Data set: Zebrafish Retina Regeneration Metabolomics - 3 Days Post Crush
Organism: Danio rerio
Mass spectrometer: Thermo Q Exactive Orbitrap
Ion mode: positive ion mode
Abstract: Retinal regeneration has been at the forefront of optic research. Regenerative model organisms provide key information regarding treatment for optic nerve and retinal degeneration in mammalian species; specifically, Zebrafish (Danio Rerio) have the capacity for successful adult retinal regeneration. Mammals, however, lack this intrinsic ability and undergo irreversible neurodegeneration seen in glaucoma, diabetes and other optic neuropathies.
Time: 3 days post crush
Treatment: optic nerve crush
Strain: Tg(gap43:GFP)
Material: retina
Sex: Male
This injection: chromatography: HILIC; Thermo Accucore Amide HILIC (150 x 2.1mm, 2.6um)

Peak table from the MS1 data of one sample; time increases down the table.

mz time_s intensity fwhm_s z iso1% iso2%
367.056 407 4.8e5 5 - - -
110.072 407 4.5e5 22 - - -
142.948 407 3.8e5 7 - - -
284.160 407 3.3e5 9 - - -
276.922 407 2.0e5 8 - - -
236.113 407 2.0e5 29 - - -
304.161 407 1.7e5 4 - - -
148.057 408 3.0e6 5 - - -
161.092 408 1.6e6 8 1 10 -
148.056 408 1.2e6 6 - - -
361.183 408 9.2e5 4 - - -
361.059 408 7.9e5 5 - - -
325.998 408 5.4e5 4 - - -
311.983 408 5.2e5 4 - - -
383.041 408 4.4e5 4 - - -
245.113 408 4.3e5 8 - - -
450.222 408 3.9e5 5 2 38 -
122.071 408 3.7e5 7 - - -
339.077 408 3.7e5 5 - - -
393.119 408 3.0e5 7 - - -
304.017 408 3.0e5 4 - - -
227.139 408 2.9e5 10 - - -
333.965 408 2.4e5 4 - - -
572.376 408 2.4e5 5 - - -
256.093 408 1.9e5 4 - - -
260.106 408 1.7e5 30 - - -
199.082 408 1.6e5 5 - - -
151.112 408 1.4e5 18 - - -
221.113 409 2.8e6 5 - - -
214.059 409 2.6e6 6 - - -
377.145 409 2.3e6 5 - - -
148.063 409 2.2e6 5 - - -
233.113 409 2.2e6 5 - - -
149.057 409 1.6e6 5 - - -
199.088 409 9.5e5 5 - - -
186.016 409 7.8e5 4 - - -
188.035 409 7.8e5 4 - - -
243.095 409 7.5e5 4 - - -
306.195 409 6.0e5 28 - - -
177.100 409 5.3e5 5 - - -
70.066 409 5.3e5 5 - - -
333.060 409 4.9e5 5 - - -
276.155 409 4.8e5 5 - - -
85.029 409 4.2e5 6 - - -
177.025 409 3.8e5 5 - - -
344.134 409 3.5e5 4 - - -
190.119 409 3.0e5 7 - - -
225.084 409 2.8e5 12 - - -
376.142 409 2.7e5 6 - - -
321.165 409 2.4e5 9 - - -
355.042 409 2.4e5 6 - - -
171.017 409 2.4e5 4 - - -
160.073 409 2.3e5 5 - - -
103.956 409 2.2e5 16 - - -
75.032 409 2.2e5 5 - - -
149.027 409 2.1e5 6 - - -
480.113 409 2.1e5 4 - - -
193.052 409 1.9e5 4 - - -
300.175 409 1.7e5 6 - - -
332.075 409 1.5e5 8 - - -
573.145 409 1.3e5 4 - - -
231.097 410 2.1e6 5 - - -
113.071 410 1.8e6 6 - - -
131.034 410 1.6e6 5 - - -
203.102 410 1.3e6 6 - - -
171.070 410 1.0e6 7 - - -
116.071 410 1.0e6 9 - - -
152.070 410 7.7e5 8 - - -
115.087 410 7.5e5 6 - - -
173.092 410 4.7e5 8 - - -
87.056 410 4.3e5 7 - - -
248.124 410 4.1e5 6 - - -
116.034 410 4.0e5 8 - - -
377.203 410 3.5e5 4 - - -
157.170 410 3.2e5 9 - - -
429.062 410 3.0e5 3 - - -
114.055 410 2.8e5 7 - - -
74.024 410 2.6e5 7 - - -
270.106 410 2.3e5 6 - - -
158.092 410 2.0e5 6 - - -
167.057 410 2.0e5 6 - - -
168.049 410 1.8e5 6 - - -
262.050 410 1.7e5 7 - - -
146.081 410 1.6e5 35 - - -
260.027 411 2.5e6 4 - - -
254.019 411 2.1e6 3 - - -
431.119 411 2.0e6 4 - - -
486.768 411 1.7e6 5 2 42 -
195.003 411 1.1e6 4 - - -
183.113 411 5.9e5 8 - - -
112.087 411 4.7e5 8 - - -
167.154 411 4.2e5 5 - - -
199.069 411 4.0e5 5 - - -
127.123 411 3.5e5 9 - - -
380.112 411 2.6e5 4 - - -
198.053 412 2.7e6 5 - - -
218.113 412 2.2e6 5 - - -
177.087 412 2.1e6 5 - - -
136.061 412 7.4e5 4 - - -
200.103 412 5.6e5 4 - - -
250.085 412 5.0e5 5 - - -
142.098 412 3.8e5 7 - - -
373.208 412 3.5e5 4 - - -
270.145 412 2.6e5 19 - - -
322.106 412 2.3e5 4 - - -
283.140 413 2.2e6 5 - - -
585.108 413 8.4e5 4 - - -
306.167 413 6.3e5 22 1 23 -
127.032 413 5.2e5 12 - - -
433.204 413 4.6e5 4 - - -
218.150 413 3.9e5 5 - - -
584.205 413 3.5e5 5 - - -
607.090 413 3.4e5 4 - - -
563.126 413 2.6e5 4 - - -
402.246 413 2.6e5 4 - - -
195.123 413 2.3e5 99 - - -
158.075 413 1.5e5 6 - - -
200.049 414 1.7e6 17 - - -
203.061 414 1.5e6 9 1 7 -
260.197 414 1.0e6 4 - - -
269.161 414 7.0e5 5 1 27 -
128.040 414 6.7e5 9 - - -
185.038 414 3.7e5 6 - - -
141.048 414 2.7e5 8 - - -
251.139 414 2.6e5 6 - - -
323.181 414 2.5e5 4 - - -
348.058 414 2.4e5 4 - - -
717.115 415 8.7e5 7 1 20 -
229.129 415 8.3e5 6 1 11 -
695.133 415 7.8e5 8 1 20 -
392.034 415 6.1e5 7 - - -
244.129 415 5.2e5 6 - - -
186.074 415 3.3e5 7 - - -
739.097 415 3.1e5 5 - - -
367.056 415 2.9e5 5 - - -
156.059 415 2.3e5 8 - - -
369.188 415 2.1e5 4 - - -
219.097 416 1.8e6 5 - - -
288.203 416 1.8e6 5 1 13 -
201.087 416 6.8e5 9 - - -
349.067 416 6.5e5 14 - - -
220.071 416 3.4e5 5 - - -
224.046 416 2.3e5 7 - - -
241.079 416 2.1e5 4 - - -
237.207 416 1.8e5 4 - - -
139.015 416 1.8e5 5 - - -
294.181 416 1.6e5 4 - - -
490.011 416 1.5e5 8 - - -
136.062 417 1.3e6 12 - - -
204.098 417 5.8e5 8 - - -
564.048 417 2.6e5 4 - - -
172.144 417 2.2e5 8 - - -
361.172 417 1.7e5 4 - - -
199.086 417 1.3e5 5 - - -
195.003 418 1.0e6 17 - - -
261.144 418 6.3e5 5 - - -
542.066 418 4.7e5 5 - - -
216.985 418 3.7e5 5 - - -
97.029 418 3.6e5 14 - - -
347.025 418 2.5e5 13 - - -
344.091 418 2.4e5 4 - - -
531.136 418 2.0e5 12 - - -
220.081 418 1.7e5 20 - - -
173.021 419 2.9e6 13 1 4 -
98.985 419 1.1e6 20 - - -
325.043 419 8.3e5 12 1 9 -
388.193 419 5.7e5 5 - - -
186.087 419 4.1e5 5 - - -
236.149 419 3.1e5 5 - - -
372.190 419 2.3e5 7 - - -
694.088 419 1.5e5 5 - - -
79.022 420 1.1e6 27 - - -
293.170 420 4.0e5 5 - - -
349.171 420 3.9e5 4 - - -
301.114 420 1.8e5 5 - - -
300.155 420 1.7e5 13 - - -
404.706 420 1.5e5 5 - - -
333.176 420 1.4e5 5 - - -
179.048 421 2.6e6 7 1 6 4
177.087 421 7.9e5 5 - - -
312.116 421 7.2e5 6 1 13 -
233.059 421 6.8e5 8 - - -
309.090 421 5.4e5 8 - - -
346.047 421 5.2e5 7 - - -
76.022 421 4.2e5 8 - - -
615.174 421 3.6e5 5 - - -
446.224 421 3.4e5 5 - - -
677.136 421 3.3e5 6 - - -
162.022 421 3.3e5 7 - - -
216.080 421 3.1e5 16 - - -
699.118 421 2.6e5 6 - - -
524.068 421 2.4e5 7 - - -
637.156 421 2.3e5 6 - - -
77.022 421 2.1e5 8 - - -
655.154 421 1.8e5 5 - - -
366.136 421 1.8e5 4 - - -
407.228 421 1.3e5 9 - - -
245.059 421 1.3e5 5 - - -
251.069 423 1.1e6 7 1 7 -
249.108 423 8.9e5 6 - - -
